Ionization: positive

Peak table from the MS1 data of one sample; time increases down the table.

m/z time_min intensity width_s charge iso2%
269.931 4.95 7.1e1 3 - -
467.993 4.95 7.0e1 2 - -
473.975 4.95 6.0e1 3 - -
184.044 4.95 5.5e1 2 - -
500.961 4.95 5.3e1 2 - -
237.965 4.95 5.2e1 4 - -
194.032 4.95 3.7e1 4 - -
253.960 4.95 3.7e1 3 - -
147.995 4.95 3.3e1 3 - -
475.978 4.95 2.8e1 3 - -
137.990 4.96 9.6e1 4 - -
146.995 4.96 6.5e1 4 - -
271.924 4.96 5.1e1 4 - -
118.069 4.96 4.7e1 4 - -
261.975 4.96 3.8e1 4 - -
100.958 4.96 3.7e1 14 - -
248.955 4.96 2.9e1 4 - -
283.935 4.97 9.8e1 5 - -
177.054 4.97 6.2e1 26 - -
382.840 4.97 2.5e1 9 - -
285.933 4.98 6.6e1 3 - -
178.991 4.98 6.0e1 12 - -
229.135 4.98 3.0e1 3 - -
383.835 4.98 2.3e1 6 - -
114.956 5.00 4.4e1 9 - -
313.900 5.00 2.3e1 6 - -
297.080 5.01 4.6e1 11 - -
126.964 5.01 2.4e1 4 - -
229.139 5.02 3.1e1 3 - -
355.112 5.03 6.2e1 5 - -
563.069 5.03 4.6e1 5 - -
124.961 5.03 2.7e1 23 - -
126.969 5.03 2.6e1 4 - -
116.966 5.04 3.1e1 3 - -
111.519 5.05 2.4e1 7 - -
515.061 5.07 6.9e1 3 - -
476.032 5.07 4.4e1 4 - -
178.990 5.07 5.1e1 17 - -
140.992 5.08 9.2e1 18 - -
141.958 5.09 7.9e1 13 - -
